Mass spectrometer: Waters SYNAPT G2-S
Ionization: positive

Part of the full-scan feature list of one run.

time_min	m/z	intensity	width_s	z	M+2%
9.57	227.0894	9.0e2	41	-	-
9.57	296.0645	8.8e2	24	-	-
9.57	751.3580	7.0e2	24	-	-
9.57	639.2986	5.4e2	26	-	-
9.65	278.1016	1.0e3	62	-	-
9.65	250.1278	8.6e2	58	-	-
9.65	214.2524	8.1e2	119	-	-
9.65	584.2709	7.1e2	26	-	-
9.71	168.0675	9.8e2	82	-	-
9.71	242.1017	9.4e2	63	-	-
9.71	454.2257	9.1e2	79	-	-
9.71	152.0706	8.3e2	79	-	-
9.71	348.1550	7.7e2	66	-	-
9.71	750.3652	7.7e2	46	-	-
9.71	216.9280	7.2e2	24	-	-
9.71	480.1925	6.8e2	46	-	-
9.71	746.3279	6.5e2	38	-	-
9.77	235.9124	9.4e2	96	-	-
9.77	782.4028	8.0e2	29	-	-
9.77	764.2129	7.8e2	36	-	-
9.77	263.1605	7.0e2	34	-	-
9.77	791.3973	6.7e2	46	-	-
9.86	296.2937	1.1e3	87	-	-
9.86	213.0859	9.6e2	22	-	-
9.86	486.2496	8.8e2	29	-	-
9.86	377.0951	8.0e2	41	-	-
9.86	180.1018	7.8e2	124	-	-
9.86	225.1958	7.1e2	24	-	-
9.86	365.1325	7.0e2	34	-	-
9.86	293.1699	6.8e2	58	-	-
9.86	496.1679	6.6e2	22	-	-
9.92	367.0620	1.0e3	105	-	-
9.92	289.1390	9.3e2	51	-	-
9.92	227.1021	9.3e2	38	-	-
9.92	622.2730	9.2e2	55	-	-
9.92	813.3912	9.1e2	29	-	-
9.92	371.0631	9.0e2	84	-	-
9.92	384.2209	8.9e2	24	-	-
9.92	734.3060	7.2e2	41	-	-
9.92	525.2569	6.6e2	43	-	-
9.92	654.3273	6.5e2	38	-	-
10.00	468.1823	1.0e3	50	-	-
10.00	721.3366	1.0e3	29	-	-
10.00	139.9880	9.4e2	360	-	-
10.00	691.3328	9.1e2	45	-	-
10.00	236.1640	8.9e2	58	-	-
10.00	615.3009	8.3e2	24	-	-
10.00	253.1424	7.9e2	67	-	-
10.06	711.3600	1.0e3	66	-	-
10.06	418.0450	9.5e2	62	-	-
10.06	680.3327	9.0e2	50	-	-
10.14	231.0652	8.6e2	117	-	-
10.14	698.3607	7.4e2	33	-	-
10.14	824.3954	7.2e2	21	-	-
10.20	171.0765	9.4e2	58	-	-
10.20	707.3128	9.0e2	46	-	-
10.20	822.3911	7.6e2	29	-	-
10.26	159.1138	1.1e3	162	-	-
10.26	637.2471	1.1e3	24	-	-
10.26	138.0915	1.0e3	254	-	-
10.26	733.3465	9.9e2	41	-	-
10.26	765.3759	9.4e2	108	-	-
10.26	172.0962	8.4e2	29	-	-
10.26	355.1483	7.7e2	33	-	-
10.26	567.2049	7.2e2	21	-	-
10.26	740.3431	6.8e2	46	-	-
10.34	667.3294	8.8e2	16	-	-
10.34	538.1590	8.6e2	72	-	-
10.34	754.3566	8.3e2	50	-	-
10.34	123.0554	8.3e2	154	-	-
10.34	181.1587	8.3e2	50	-	-
10.34	556.4388	8.0e2	103	-	-
10.34	414.1685	7.8e2	58	-	-
10.34	311.2010	7.8e2	24	-	-
10.34	403.0748	7.4e2	24	-	-
10.34	444.2409	6.8e2	75	-	-
10.40	539.2195	9.7e2	29	-	-
10.40	736.3135	6.6e2	38	-	-
10.48	143.0136	1.1e3	46	-	-
10.48	707.3225	1.0e3	58	-	-
10.48	371.1191	1.0e3	51	-	-
10.48	645.2847	8.1e2	29	-	-
10.48	102.0555	6.4e2	21	-	-
10.54	290.0978	9.7e2	21	-	-
10.54	832.3683	9.4e2	29	-	-
10.54	643.2897	9.2e2	41	-	-
10.54	601.2861	9.0e2	100	-	-
10.54	153.0908	8.7e2	100	-	-
10.54	694.3287	8.4e2	46	-	-
10.54	668.3127	8.0e2	33	-	-
10.54	158.9590	7.7e2	38	-	-
10.54	636.2962	6.3e2	29	-	-
10.63	325.2100	9.8e2	91	-	-
10.63	216.9282	9.3e2	70	-	-
10.63	679.3357	8.7e2	17	-	-
10.63	135.0809	8.3e2	62	-	-
10.63	275.1053	8.1e2	67	-	-
10.63	735.3338	7.3e2	38	-	-
10.69	567.2755	1.1e3	166	-	-
10.69	266.9981	1.0e3	146	-	-
10.69	682.3386	9.7e2	46	-	-
10.69	272.0883	9.2e2	29	-	-
10.69	188.0920	9.1e2	33	-	-
10.69	512.4123	7.4e2	46	-	-
10.69	619.2981	7.3e2	58	-	-
10.69	337.1394	7.2e2	101	-	-
10.69	212.2370	7.0e2	74	-	-
10.69	105.0339	6.5e2	46	-	-
10.69	699.3483	6.1e2	26	-	-
10.75	750.3702	1.0e3	79	-	-
10.75	714.3322	9.8e2	24	-	-
10.75	161.0959	7.1e2	38	-	-
10.75	111.0919	6.8e2	45	-	-
10.83	324.3242	8.4e2	96	-	-
10.83	672.3322	8.0e2	66	-	-
10.89	209.1638	1.0e3	17	-	-
10.89	689.1934	9.6e2	51	-	-
10.89	572.2989	8.7e2	51	-	-
10.89	739.3503	8.3e2	29	-	-
10.97	235.9118	1.0e3	227	-	-
10.97	634.3162	9.1e2	21	-	-
11.03	212.9875	1.0e3	55	-	-
11.03	824.3953	1.0e3	41	-	-
11.03	801.2378	9.8e2	70	-	-
11.03	655.3036	6.4e2	26	-	-
11.03	196.8680	6.0e2	26	-	-
11.11	790.3852	9.6e2	45	-	-
11.11	810.3993	7.9e2	29	-	-
11.11	665.3202	7.1e2	34	-	-
11.17	762.3730	1.0e3	50	-	-
11.17	402.0710	9.9e2	50	-	-
11.17	340.1583	9.7e2	33	-	-
11.17	398.1988	8.9e2	38	-	-
11.17	540.2711	8.2e2	29	-	-
11.17	502.2445	8.2e2	33	-	-
11.17	328.2088	8.1e2	58	-	-
11.17	751.3755	6.5e2	46	-	-
11.17	192.1372	6.5e2	50	-	-
11.17	214.1363	5.8e2	33	-	-
11.23	786.3810	1.0e3	29	-	-
11.23	780.3268	9.4e2	21	-	-
11.23	717.3408	9.1e2	26	-	-
11.23	294.1530	7.5e2	46	-	-
11.23	602.2785	6.9e2	38	-	-
11.23	210.1846	6.7e2	21	-	-
11.31	648.3053	8.9e2	41	-	-
11.31	576.2829	8.5e2	58	-	-
11.31	217.1041	8.4e2	70	-	-
11.31	178.1431	6.6e2	29	-	-
11.37	832.3890	1.1e3	29	-	-
11.37	843.3916	1.0e3	33	-	-
11.37	768.4073	9.6e2	41	-	-
11.37	146.9805	9.1e2	75	-	-
11.37	166.1589	8.6e2	50	-	-
11.37	811.4200	8.6e2	62	-	-
11.37	662.8194	6.5e2	41	-	-
11.46	839.4035	9.0e2	29	-	-
11.46	717.8574	8.3e2	62	-	-
11.46	351.1751	7.7e2	29	-	-
11.46	400.0352	7.1e2	24	-	-
11.52	751.3520	1.1e3	87	-	-
11.52	446.1318	1.0e3	50	-	-
11.52	806.3518	8.3e2	26	-	-
11.52	231.0643	8.3e2	29	-	-
11.52	419.0400	8.1e2	50	-	-
11.52	630.2914	6.7e2	26	-	-
11.52	105.0339	5.6e2	26	-	-
11.60	716.3219	9.9e2	58	-	-
11.60	308.1322	9.7e2	17	-	-
11.60	644.8057	8.8e2	67	-	-
11.60	675.3229	8.1e2	38	-	-
11.60	614.1760	6.9e2	33	-	-
11.66	667.3323	9.7e2	41	-	-
11.66	690.3359	7.6e2	34	-	-
11.66	700.3165	7.4e2	46	-	-
11.66	738.3478	7.3e2	41	-	-
11.72	840.4005	1.0e3	41	-	-
11.80	831.3905	1.1e3	70	-	-
11.80	357.0669	9.3e2	80	-	-
11.80	760.8594	8.9e2	53	-	-
11.80	589.2881	8.7e2	67	-	-
11.80	795.3918	8.0e2	46	-	-
11.80	824.3916	6.7e2	17	-	-
11.86	326.3767	9.4e2	63	-	-
11.86	631.8056	9.2e2	29	-	-
11.86	122.0813	8.9e2	161	-	-
11.86	758.3633	8.6e2	72	-	-
11.86	810.3988	8.5e2	29	-	-
11.86	655.3058	8.3e2	43	-	-
11.86	322.2106	7.7e2	137	-	-
11.86	629.3008	7.7e2	38	-	-
11.86	731.3638	7.1e2	43	-	-
11.94	650.3141	1.0e3	58	-	-
11.94	667.3132	8.8e2	21	-	-
11.94	164.0916	8.8e2	34	-	-
11.94	420.2119	8.7e2	182	-	-
11.94	773.3803	7.4e2	62	-	-
12.00	709.3426	1.1e3	26	-	-
12.00	582.7938	9.8e2	24	-	-
12.00	788.3947	9.5e2	55	-	-
12.00	239.1486	8.8e2	26	-	-
12.00	689.1894	8.8e2	33	-	-
12.00	575.2945	8.7e2	62	-	-
12.00	673.3343	8.4e2	133	-	-
12.00	682.3475	8.3e2	41	-	-
12.00	758.8754	8.2e2	50	-	-
12.00	111.0921	6.8e2	242	-	-
12.00	146.9803	6.6e2	70	-	-
12.00	639.2910	6.3e2	34	-	-
12.00	503.2469	5.6e2	41	-	-
12.08	618.3134	1.1e3	84	-	-
12.08	645.2951	1.0e3	29	-	-
12.08	606.2890	9.9e2	50	-	-
12.08	610.2989	9.2e2	101	-	-
12.08	200.9972	8.5e2	24	-	-
12.08	689.8528	8.3e2	29	-	-
12.08	807.3816	7.8e2	45	-	-
12.08	733.3444	6.9e2	45	-	-
12.08	472.1994	6.7e2	58	-	-
12.08	782.3542	6.4e2	33	-	-
12.08	766.8763	6.0e2	41	-	-
12.14	688.3425	9.9e2	146	-	-
12.14	209.1654	9.8e2	58	-	-
12.14	715.8423	9.4e2	24	-	-
12.14	210.1839	8.7e2	62	-	-
12.14	689.3249	8.2e2	33	-	-
12.14	663.3294	7.5e2	46	-	-
12.20	743.8518	1.1e3	33	-	-
12.20	786.5950	1.0e3	84	-	-
12.20	260.9632	9.4e2	34	-	-
12.20	788.8792	8.8e2	36	-	-
12.20	662.3205	8.0e2	34	-	-
12.20	458.2211	7.0e2	46	-	-
12.20	545.2615	6.7e2	29	-	-
12.29	604.2985	1.0e3	58	-	-
12.29	724.3610	9.3e2	29	-	-
12.29	477.2978	8.0e2	21	-	-
12.29	416.0344	7.5e2	21	-	-
12.29	797.3713	6.4e2	41	-	-
12.35	624.3141	1.0e3	38	-	-
12.35	562.2663	1.0e3	62	-	-
12.35	739.3604	8.6e2	21	-	-
12.35	516.2249	8.6e2	38	-	-
12.35	774.3872	8.5e2	62	-	-
12.35	371.2256	8.4e2	41	-	-
12.35	806.3872	7.8e2	50	-	-
12.35	325.2096	7.5e2	67	-	-
12.35	280.1898	6.6e2	42	-	-
12.43	177.1122	9.9e2	38	-	-
12.43	638.3112	8.8e2	53	-	-
12.43	822.3938	8.7e2	55	-	-
12.43	351.0915	8.0e2	95	-	-
12.43	767.3732	7.8e2	36	-	-
12.43	762.3942	7.7e2	29	-	-
12.43	548.7810	6.8e2	29	-	-
12.43	764.3558	6.7e2	72	-	-
12.43	718.8603	6.0e2	33	-	-
12.43	698.8246	6.0e2	38	-	-
12.49	656.3255	9.7e2	46	-	-
12.49	514.5304	9.3e2	62	-	-
12.49	736.3541	8.5e2	67	-	-
12.49	170.1301	8.4e2	34	-	-
12.49	609.3029	8.0e2	58	-	-
12.49	694.3263	6.3e2	21	-	-
12.57	780.8722	8.8e2	78	-	-
12.57	660.3348	8.2e2	38	-	-
12.57	809.3929	7.9e2	58	-	-
12.57	328.2119	7.2e2	29	-	-
12.63	751.3757	1.1e3	107	-	-
12.63	212.2367	9.1e2	34	-	-
12.63	703.3509	8.5e2	34	-	-
12.63	766.8689	8.2e2	33	-	-
12.63	357.2095	7.9e2	177	-	-
12.63	746.3681	7.9e2	46	-	-
12.63	834.4296	7.7e2	41	-	-
12.63	717.3358	7.1e2	36	-	-
12.63	178.1429	5.7e2	34	-	-
12.69	637.2966	9.8e2	33	-	-
12.69	688.1842	9.5e2	50	-	-
12.69	726.8584	9.5e2	29	-	-
12.69	281.1717	9.5e2	96	-	-
12.69	765.3645	9.1e2	71	-	-
12.69	673.8298	9.1e2	75	-	-
12.69	681.3376	8.6e2	58	-	-
12.69	124.0870	8.6e2	120	-	-
12.69	743.3552	8.2e2	50	-	-
12.69	845.9098	7.9e2	29	-	-
12.69	398.1973	7.5e2	63	-	-
12.69	698.3368	6.6e2	45	-	-
12.69	787.8928	6.6e2	75	-	-
12.77	736.3467	1.0e3	49	-	-
12.77	606.2948	9.2e2	38	-	-
12.77	662.8356	9.2e2	45	-	-
12.77	518.2411	8.8e2	37	-	-
12.77	725.3393	8.6e2	70	-	-
12.77	818.3989	8.3e2	53	-	-
12.83	752.3549	9.6e2	25	-	-
12.83	843.9063	9.4e2	29	-	-
12.83	804.4085	9.0e2	29	-	-
12.83	506.2749	8.9e2	168	-	-
12.83	830.4097	8.5e2	49	-	-
12.83	786.3820	7.6e2	17	-	-
12.83	640.3146	7.2e2	29	-	-
12.83	698.8522	5.9e2	33	-	-
12.91	802.3924	1.0e3	37	-	-
12.91	798.3881	1.0e3	49	-	-
12.91	817.4018	9.3e2	62	-	-
12.91	680.3388	8.8e2	87	-	-
12.91	702.3454	8.8e2	46	-	-
12.91	556.4381	8.5e2	102	-	-
12.91	747.3675	8.1e2	22	-	-
12.91	157.9612	7.1e2	25	-	-
12.91	710.3213	6.8e2	41	-	-
12.97	770.3765	9.9e2	33	-	-
12.97	797.4111	9.0e2	29	-	-
12.97	731.3617	7.6e2	21	-	-
12.97	740.3662	7.2e2	71	-	-
13.05	768.8740	1.1e3	58	2	-
13.05	745.3688	1.0e3	46	-	-
13.05	767.3806	9.8e2	41	-	-
13.05	295.1854	9.6e2	29	-	-
13.05	807.4015	7.6e2	33	-	-
13.05	328.2081	6.9e2	63	-	-
13.11	745.3565	1.0e3	113	-	-
13.11	832.9211	1.0e3	139	2	-
13.11	844.4097	1.0e3	78	2	-
13.11	780.3745	9.2e2	24	-	-
13.11	795.3804	9.0e2	42	-	-
13.11	418.0443	8.7e2	129	-	-
13.11	831.4240	7.8e2	65	-	-
13.11	810.3956	7.1e2	33	-	-
13.11	358.3050	6.8e2	49	-	-
13.11	550.3374	6.8e2	34	-	-
13.11	280.1904	5.3e2	32	-	-
13.17	726.8718	1.0e3	90	-	-
13.17	339.1859	1.0e3	115	-	-
13.17	477.2935	8.1e2	37	-	-
13.17	195.1574	6.8e2	36	-	-
13.17	123.0553	6.3e2	98	-	-
13.17	803.8947	6.1e2	63	-	-
13.25	824.9111	1.1e3	73	-	-
13.25	446.1319	9.3e2	168	-	-
13.25	178.1432	6.5e2	155	-	-
13.25	526.2771	6.4e2	41	-	-
13.31	839.4189	1.1e3	90	-	-
13.31	737.3651	9.6e2	42	-	-
13.31	788.8948	9.5e2	119	-	-
13.31	840.3989	9.2e2	32	-	-
13.31	210.1846	7.5e2	20	-	-
13.31	804.8967	7.2e2	37	-	-
13.31	722.8487	5.7e2	41	-	-
13.39	817.4092	1.1e3	29	2	-
13.39	800.3811	8.7e2	20	-	-
13.39	781.8884	7.7e2	49	-	-
13.39	429.0853	7.6e2	49	-	-
13.39	181.1593	6.6e2	53	-	-
13.39	784.3869	6.5e2	29	-	-
13.45	787.3898	1.0e3	95	-	-
13.45	839.9101	9.3e2	61	-	-
13.45	825.4173	8.4e2	86	-	-
13.45	752.3820	6.5e2	29	-	-
13.45	538.1604	6.1e2	41	-	-
13.45	324.3246	5.8e2	32	-	-
13.53	761.8874	9.7e2	83	2	-
13.53	800.5670	9.5e2	25	-	-
13.53	808.9016	9.4e2	44	-	-
13.53	841.4012	8.9e2	70	-	-
13.53	334.3352	5.8e2	83	-	-
13.59	746.3693	1.0e3	29	-	-
13.59	789.3977	9.8e2	87	-	-
13.65	834.4242	7.6e2	41	-	-
13.65	464.2359	7.5e2	50	-	-
13.65	251.0425	7.3e2	49	-	-
13.65	774.3738	6.9e2	29	-	-
13.65	407.3334	5.2e2	58	-	-
13.73	681.8454	9.3e2	70	-	-
13.73	817.3954	8.7e2	45	-	-
13.73	781.3793	8.3e2	34	-	-
13.73	849.4144	7.5e2	53	-	-
13.73	773.3945	6.9e2	29	-	-
13.79	808.3980	9.1e2	50	-	-
13.79	561.7954	7.5e2	22	-	-
13.79	810.9107	6.8e2	36	-	-
13.79	322.2097	6.7e2	103	-	-
13.79	764.3698	5.9e2	66	-	-
13.79	430.1597	5.5e2	37	-	-
13.87	363.3086	7.3e2	49	-	-
13.87	775.3888	5.6e2	37	-	-
13.87	206.0350	5.4e2	42	-	-
13.93	838.4160	8.1e2	95	-	-
13.93	717.3694	7.9e2	37	2	-
13.93	514.5291	7.4e2	24	-	-
13.93	633.3317	7.3e2	29	-	-
13.93	597.8114	5.6e2	42	-	-
13.93	794.3967	5.5e2	29	-	-
13.93	252.9382	5.3e2	41	-	-
13.93	785.3738	3.9e2	29	-	-
14.01	824.9237	6.3e2	57	-	-
14.01	361.1991	6.1e2	29	-	-
14.01	253.1420	5.3e2	37	-	-
